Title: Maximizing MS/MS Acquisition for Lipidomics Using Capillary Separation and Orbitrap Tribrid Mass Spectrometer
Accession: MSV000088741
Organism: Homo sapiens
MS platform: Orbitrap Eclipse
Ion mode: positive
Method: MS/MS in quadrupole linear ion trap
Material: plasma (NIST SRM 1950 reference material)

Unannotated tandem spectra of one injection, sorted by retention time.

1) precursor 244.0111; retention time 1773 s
# 33-100%
54.997, 83.065
# 8-33%
72.997, 111.896, 159.910, 188.056, 226.170
# 0-8%
56.925, 94.971, 101.950, 103.111, 114.060, 116.899, 121.137, 129.833, 141.082, 141.997, 163.048, 165.072, 198.079, 215.920, 233.972

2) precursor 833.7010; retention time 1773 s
# 33-100%
184.084, 650.621, 774.681
# 8-33%
86.112, 146.985
# 0-8%
70.988, 185.020, 610.703, 628.573, 649.575, 650.172, 651.316, 773.469, 775.216

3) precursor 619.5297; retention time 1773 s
# 33-100%
81.022, 83.078, 85.052, 95.035, 337.313, 341.152, 360.276, 601.619
# 8-33%
69.058, 109.031, 121.003, 123.167, 125.162, 279.251, 291.146, 339.092, 510.858, 513.830, 527.347, 537.844, 545.560, 563.331

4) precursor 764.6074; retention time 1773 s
# 33-100%
184.138, 185.115
# 8-33%
102.135, 183.834, 186.097, 262.248, 264.283, 491.496, 575.563, 623.556, 705.563
# 0-8%
81.006, 86.056, 146.816, 187.159, 195.018, 465.339, 467.274, 493.378, 584.553, 607.456, 640.560

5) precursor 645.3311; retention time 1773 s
# 33-100%
535.319, 547.237, 591.389, 629.324
# 8-33%
72.989, 74.961, 93.081, 159.150, 184.074, 325.079, 339.114, 406.989, 408.869, 409.233, 465.077, 546.264
# 0-8%
90.978, 280.146, 407.373, 464.243, 470.478, 547.795

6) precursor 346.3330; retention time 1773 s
# 33-100%
56.932, 67.053, 68.998, 83.063, 93.077, 97.104, 102.117, 121.162, 123.078, 149.024, 309.067, 327.260
# 8-33%
57.907, 72.957, 84.879, 85.996, 100.033, 107.088, 111.068, 162.999, 285.152, 289.121

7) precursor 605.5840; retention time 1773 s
# 33-100%
299.298, 300.239, 346.413, 347.370, 571.572
# 0-8%
68.983, 71.031, 81.084, 83.120, 85.046, 95.124, 96.082, 97.107, 121.107, 123.082, 135.081, 226.218, 243.264, 254.257, 272.277, 273.283, 570.619

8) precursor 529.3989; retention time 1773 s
# 33-100%
104.087, 184.077
# 8-33%
511.525
# 0-8%
86.080, 102.103, 258.027, 346.411, 452.250, 473.218

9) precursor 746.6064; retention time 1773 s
# 33-100%
184.040
# 8-33%
185.057, 624.603
# 0-8%
124.922, 147.045, 186.053, 364.218, 385.414, 607.433, 607.757

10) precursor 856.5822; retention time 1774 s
# 33-100%
184.027, 385.349, 673.651, 797.555, 856.582
# 8-33%
146.934, 651.521
# 0-8%
92.977, 95.051, 108.964, 162.961, 185.080, 283.801, 284.112, 306.138, 472.303, 537.464, 673.236, 674.277, 761.348, 798.065, 838.658

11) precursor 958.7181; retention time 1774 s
# 33-100%
262.252
# 8-33%
184.021, 250.210, 280.189, 598.654, 616.650
# 0-8%
81.971, 86.020, 108.985, 147.069, 261.844, 264.269, 282.261, 463.147, 600.771, 617.094, 775.465, 776.592, 779.074, 810.486, 822.247, 940.539

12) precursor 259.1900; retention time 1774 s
# 33-100%
54.940, 57.023, 68.985, 99.020, 101.092, 111.034, 123.079, 129.122, 146.896, 160.944, 175.113, 189.234, 241.067
# 8-33%
116.910, 135.059, 149.039, 156.971, 163.177, 171.005, 185.138, 201.242, 213.102

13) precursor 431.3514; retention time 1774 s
# 33-100%
165.116, 166.996, 361.021
# 8-33%
57.036, 71.084, 73.052, 81.011, 83.028, 85.100, 90.986, 109.117, 133.137, 149.034, 151.056, 177.058, 179.222, 193.120, 203.024, 221.242, 345.039, 358.888, 413.236

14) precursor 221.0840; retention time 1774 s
# 33-100%
149.025
# 8-33%
73.030, 90.999, 93.033
# 0-8%
44.976, 56.936, 69.075, 74.947, 92.090, 94.986, 97.042, 98.979, 107.113, 109.010, 121.042, 123.041, 135.059, 138.974, 177.058, 181.150, 205.158, 208.990

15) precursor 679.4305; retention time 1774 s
# 33-100%
511.251
# 8-33%
455.277, 567.351
# 0-8%
183.990, 210.158, 399.052, 435.218, 623.443, 661.499

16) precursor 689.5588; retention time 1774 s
# 33-100%
184.058
# 0-8%
85.092, 109.019, 245.277, 339.300, 373.404, 390.347, 483.485, 521.453, 577.283, 629.661, 633.428, 635.483, 653.650, 654.625

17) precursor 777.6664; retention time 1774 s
# 33-100%
184.089, 185.125, 186.027
# 8-33%
86.101, 146.934, 187.093, 594.596, 718.564, 777.657
# 0-8%
124.985, 187.970, 385.147, 386.033, 386.474, 427.748, 470.890, 512.959, 570.536, 572.582, 593.564, 608.018, 717.974

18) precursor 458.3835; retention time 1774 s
# 33-100%
127.130, 181.022, 203.105, 308.363
# 8-33%
88.033, 109.114, 121.067, 139.100, 152.847, 153.182, 185.118, 199.052, 285.164, 308.014, 356.992, 441.196
# 0-8%
143.104, 202.071, 308.981, 346.131, 423.366, 440.109

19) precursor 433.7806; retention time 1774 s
# 33-100%
98.944
# 8-33%
101.957, 123.158, 184.053, 202.078, 210.929, 212.901, 284.220, 322.882
# 0-8%
75.030, 81.019, 100.986, 136.913, 144.922, 161.916, 184.801, 209.046, 231.045, 277.759, 285.193, 385.269, 417.070

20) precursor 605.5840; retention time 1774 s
# 33-100%
347.395, 348.362, 495.265, 551.336, 572.625
# 8-33%
299.347, 300.281, 301.243, 346.350, 439.230
# 0-8%
71.076, 80.967, 85.034, 95.101, 97.094, 135.162, 226.271, 298.922, 346.919, 383.133, 571.582, 572.219

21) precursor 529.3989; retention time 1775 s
# 33-100%
104.140, 184.052
# 8-33%
105.116, 184.986, 512.362
# 0-8%
59.046, 86.059, 102.139, 123.152, 125.068, 249.190, 259.289, 264.150, 347.323, 457.298, 471.380, 473.422, 474.364, 476.270, 495.447, 512.818, 513.432

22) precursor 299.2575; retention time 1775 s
# 33-100%
57.011, 70.999
# 8-33%
54.962, 57.960, 69.038, 71.985, 80.970, 82.991, 83.972, 85.068, 86.083, 89.029, 95.082, 96.117, 97.037, 122.958, 244.246, 282.269
# 0-8%
66.987, 70.003, 100.051, 281.906

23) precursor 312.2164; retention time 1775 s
# 33-100%
56.955, 222.116, 239.148, 240.136, 249.189, 267.185
# 8-33%
69.008, 73.003, 90.991, 92.018, 107.080, 111.032, 147.178, 149.085, 151.014, 153.104, 165.134, 197.123, 221.110, 224.904, 225.972, 231.130

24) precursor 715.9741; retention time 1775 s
# 33-100%
384.660, 426.870, 468.996, 510.948, 542.934, 578.866, 605.997
# 8-33%
356.890, 399.667, 441.696, 467.740, 472.785, 483.933, 493.722, 514.716, 515.020, 515.515, 521.792, 536.869, 538.054, 564.974, 592.001

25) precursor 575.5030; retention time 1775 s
# 33-100%
67.046, 71.031, 80.988, 83.059, 95.070, 109.146, 123.103, 239.243, 263.213
# 8-33%
68.996, 92.999, 97.088, 107.072, 111.064, 121.027, 135.087, 137.032, 151.197, 161.087, 237.225, 245.150, 313.175

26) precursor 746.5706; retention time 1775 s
# 33-100%
184.092
# 8-33%
185.007
# 0-8%
86.035, 125.087, 186.023, 385.466, 607.561, 624.662

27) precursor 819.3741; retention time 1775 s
# 33-100%
184.093
# 8-33%
185.032, 342.332, 636.588, 760.590, 802.311
# 0-8%
86.057, 125.059, 146.986, 239.177, 299.128, 341.997, 342.778, 481.776, 554.049, 613.619, 614.598, 635.642, 682.034, 695.511, 759.724, 761.091

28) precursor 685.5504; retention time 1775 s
# 33-100%
570.596, 685.559
# 8-33%
184.002, 358.822, 430.147
# 0-8%
72.936, 94.997, 97.025, 155.014, 220.958, 224.999, 227.151, 239.169, 299.206, 341.924, 355.060, 356.178, 360.033, 401.192, 429.006, 485.372, 552.428

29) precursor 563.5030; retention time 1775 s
# 33-100%
563.504
# 8-33%
68.924, 81.088, 83.070, 95.128, 97.129, 123.021, 135.042, 507.296
# 0-8%
66.952, 71.102, 109.062, 111.104, 264.978, 279.261, 299.279, 313.031, 328.164, 392.879, 503.362, 521.611, 545.442

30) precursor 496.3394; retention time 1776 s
# 33-100%
104.144, 184.040
# 8-33%
384.179, 440.241, 478.360
# 0-8%
59.986, 258.049, 313.243, 327.076, 328.057, 383.194, 439.168

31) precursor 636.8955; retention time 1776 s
# 33-100%
337.350, 339.352, 601.581
# 8-33%
81.018, 341.283, 400.747, 470.768, 512.908, 554.900
# 0-8%
82.987, 95.103, 97.086, 121.093, 263.227, 356.834, 386.674, 429.009, 442.939, 484.720, 511.869, 538.855, 581.185

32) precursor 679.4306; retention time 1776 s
# 33-100%
495.243, 512.199, 551.441, 607.475, 663.500
# 8-33%
456.297, 511.234
# 0-8%
184.072, 215.040, 439.228, 455.199, 512.709, 514.061, 550.810, 567.461, 568.231, 568.663, 569.242, 609.959, 624.448, 662.456

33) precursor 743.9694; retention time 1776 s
# 33-100%
184.120, 511.809, 538.899, 620.876
# 8-33%
185.169, 337.222, 356.792, 384.737, 412.701, 454.671, 455.011, 469.896, 484.839, 496.817, 511.318, 525.885, 578.832, 702.036
# 0-8%
427.962, 483.932, 495.863, 603.616

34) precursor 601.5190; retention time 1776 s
# 33-100%
67.052, 81.100, 83.032, 92.969, 97.096, 109.136, 121.099, 123.098
# 8-33%
69.009, 79.074, 107.044, 111.139, 135.087, 137.041, 149.112, 151.157, 163.139, 263.149, 265.304, 321.130, 339.302, 545.437

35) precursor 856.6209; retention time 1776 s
# 33-100%
184.083, 385.226, 673.579, 797.632
# 8-33%
86.122, 91.062, 146.931, 284.074, 472.321, 513.333, 651.538
# 0-8%
93.079, 94.993, 107.057, 119.098, 184.959, 374.285, 472.783, 674.238, 761.527, 779.549, 838.589

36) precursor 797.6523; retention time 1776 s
# 33-100%
184.083, 614.637, 738.648
# 8-33%
86.053, 185.019, 613.666
# 0-8%
87.021, 124.951, 146.930, 574.624, 592.600, 612.711, 737.622

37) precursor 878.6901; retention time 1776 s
# 33-100%
184.060
# 8-33%
185.075, 186.115
# 0-8%
86.081, 87.044, 104.076, 124.960, 607.256, 608.280

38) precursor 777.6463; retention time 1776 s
# 33-100%
184.093, 185.107, 186.083
# 8-33%
718.476
# 0-8%
86.061, 87.025, 124.983, 146.963, 187.062, 188.087, 386.384, 393.165, 592.597, 594.601, 653.664, 717.550, 760.248

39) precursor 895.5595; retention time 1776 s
# 33-100%
305.998
# 8-33%
104.097, 184.127, 718.580
# 0-8%
86.077, 146.926, 184.943, 205.926, 246.896, 289.158, 289.907, 303.671, 323.899, 610.486, 610.827, 627.594, 751.537, 777.617, 800.628, 810.558, 810.909, 877.530

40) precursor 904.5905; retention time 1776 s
# 33-100%
184.071
# 8-33%
185.058, 341.218, 627.458
# 0-8%
95.117, 104.035, 109.135, 123.017, 124.971, 135.180, 167.934, 182.913, 186.188, 283.916, 306.053, 540.423, 572.391, 603.692, 622.124, 636.388, 653.686, 845.628

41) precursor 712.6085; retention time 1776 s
# 33-100%
571.590
# 8-33%
95.041, 439.209, 453.422, 467.301, 537.511, 610.587
# 0-8%
69.063, 81.093, 109.138, 125.036, 226.052, 368.923, 397.765, 424.153, 425.281, 508.038, 523.768, 537.128, 551.591, 570.539, 572.266

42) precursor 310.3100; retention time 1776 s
# 33-100%
58.975, 101.035
# 8-33%
56.923, 59.945, 69.034, 71.055, 80.962, 83.044, 97.063, 107.052, 123.035, 149.153, 163.054, 181.073, 265.108, 267.943, 293.180
# 0-8%
85.115, 95.109, 100.024, 109.032, 124.023

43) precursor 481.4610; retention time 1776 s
# 33-100%
67.006, 85.050, 95.082, 113.058, 421.303
# 8-33%
56.975, 131.154, 369.711, 408.996, 435.416
# 0-8%
71.101, 109.100, 125.110, 149.050, 169.047, 301.794, 345.695, 355.997, 397.471, 397.930, 427.398, 439.502

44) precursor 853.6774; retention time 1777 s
# 33-100%
184.068
# 8-33%
185.057, 186.081
# 0-8%
86.086, 87.001, 124.959, 187.095, 670.657, 794.656

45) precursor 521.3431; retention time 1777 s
# 33-100%
104.098, 184.116
# 8-33%
102.120, 105.116, 185.136, 265.226, 299.138, 503.375
# 0-8%
69.039, 81.025, 86.039, 91.111, 95.074, 103.108, 107.085, 151.025, 222.918, 242.987, 258.147, 264.301, 283.066, 300.984

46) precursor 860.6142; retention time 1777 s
# 33-100%
184.062, 677.647, 801.623
# 8-33%
146.969, 185.065, 284.111, 502.334, 577.628, 655.614, 694.727, 716.567, 775.680
# 0-8%
87.080, 111.040, 305.953, 399.089, 502.763, 543.532, 558.389, 562.302, 575.375, 592.536

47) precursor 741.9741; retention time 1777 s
# 33-100%
184.007
# 8-33%
337.339, 537.861, 619.844
# 0-8%
86.086, 185.849, 321.346, 355.859, 399.660, 411.667, 440.670, 441.189, 453.693, 467.757, 468.665, 469.306, 495.782, 509.878, 510.743, 524.758, 577.718, 578.145

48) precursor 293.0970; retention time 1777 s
# 33-100%
101.041, 122.966, 148.998
# 8-33%
58.970, 81.060, 95.088, 197.185, 237.018
# 0-8%
54.926, 69.095, 70.949, 83.090, 85.047, 121.101, 135.157, 177.073, 201.091, 219.101, 233.244, 251.173, 265.082, 275.163

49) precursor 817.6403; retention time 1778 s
# 33-100%
184.066
# 8-33%
185.096, 186.101, 758.579
# 0-8%
70.887, 86.084, 147.034, 352.276, 612.492, 633.457, 634.219, 634.607, 635.128, 714.648, 758.155, 759.423

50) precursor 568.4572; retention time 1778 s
# 33-100%
284.314, 550.659
# 8-33%
266.298, 302.283, 368.301
# 0-8%
59.917, 81.107, 82.995, 95.134, 104.121, 109.147, 123.021, 184.066, 268.206, 311.151, 456.186, 511.304, 512.211, 512.566, 532.571

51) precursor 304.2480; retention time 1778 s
# 33-100%
69.045
# 8-33%
54.942, 56.922, 99.095, 113.072, 199.184, 286.246
# 0-8%
81.032, 87.976, 107.069, 133.123, 143.159, 173.106, 176.920, 181.174, 198.845, 208.941, 212.070, 215.242, 222.997, 262.240, 276.199

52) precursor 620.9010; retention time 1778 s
# 33-100%
280.184, 281.340, 413.799, 470.676, 497.708, 512.904, 539.885
# 8-33%
71.023, 263.194, 264.212, 298.186, 412.702, 427.670, 446.355, 456.058, 471.824, 484.760, 498.040, 512.310, 527.056, 579.738, 603.654

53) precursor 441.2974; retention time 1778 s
# 33-100%
98.989, 181.112, 352.199, 385.133
# 8-33%
56.933, 83.081, 84.991, 109.092, 121.055, 127.142, 135.139, 153.078, 159.072, 199.125, 265.175, 329.124, 341.251, 381.408
# 0-8%
111.051, 139.102, 203.211, 315.202

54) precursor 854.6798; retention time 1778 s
# 33-100%
184.086
# 8-33%
185.100, 186.086, 671.656
# 0-8%
86.093, 87.046, 125.036, 146.994, 187.078, 795.536

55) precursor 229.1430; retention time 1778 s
# 33-100%
100.061
# 8-33%
54.951, 57.005, 69.002, 83.051, 88.027, 108.027, 114.049, 115.042, 151.072
# 0-8%
67.018, 72.996, 85.014, 89.011, 95.111, 97.117, 105.035, 109.070, 123.023, 141.037, 169.007, 187.018

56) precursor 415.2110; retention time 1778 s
# 33-100%
119.108, 120.082
# 0-8%
71.030, 73.007, 85.067, 91.026, 92.089, 99.052, 111.060, 123.088, 129.033, 133.144, 135.003, 143.142, 150.967, 216.083, 278.978, 285.121, 312.157, 344.883, 345.846, 346.213

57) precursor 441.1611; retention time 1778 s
# 33-100%
99.058, 352.082
# 8-33%
158.989, 181.019, 329.036, 381.307, 385.099
# 0-8%
56.938, 71.103, 83.047, 95.076, 97.052, 109.138, 135.047, 148.925, 199.026, 202.970, 265.107, 315.061, 328.171, 356.935, 384.214

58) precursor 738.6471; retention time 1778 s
# 33-100%
184.027
# 8-33%
185.052, 186.054, 599.571
# 0-8%
71.072, 104.115, 109.121, 118.937, 125.055, 146.894, 202.942, 303.157, 313.218, 477.145, 495.420, 508.793, 535.953, 576.085, 616.659, 681.512, 722.715

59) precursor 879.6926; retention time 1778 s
# 33-100%
184.054
# 8-33%
185.027, 186.093
# 0-8%
87.007, 98.960, 125.012, 126.020, 146.857, 186.776, 187.101, 628.596, 696.544

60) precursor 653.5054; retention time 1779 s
# 33-100%
541.505, 597.485, 653.508
# 8-33%
485.322
# 0-8%
69.048, 80.967, 99.027, 110.945, 119.039, 121.140, 133.015, 187.173, 201.208, 343.211, 355.143, 367.062, 429.298, 457.241, 500.710, 553.997, 597.065, 635.538

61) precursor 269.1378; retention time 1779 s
# 33-100%
99.011, 100.058
# 8-33%
56.897, 157.995
# 0-8%
57.955, 68.886, 69.997, 82.994, 85.021, 88.918, 95.008, 130.141, 154.873, 161.077, 167.912, 196.017, 200.140, 210.088, 214.052, 227.955, 242.022, 252.164

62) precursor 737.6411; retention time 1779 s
# 33-100%
184.116, 613.647
# 8-33%
146.975
# 0-8%
68.906, 86.081, 124.955, 184.879, 186.032, 485.833, 524.960, 552.475, 573.502, 591.629, 608.390, 612.550, 614.561, 664.381

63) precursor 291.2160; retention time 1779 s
# 33-100%
56.912, 58.958, 120.976
# 8-33%
83.066, 85.059, 105.139, 109.087, 123.084, 150.984, 197.129, 215.075, 231.202, 233.180, 243.182, 245.032, 249.014, 273.261
# 0-8%
71.030, 80.973, 119.097, 163.141, 174.927
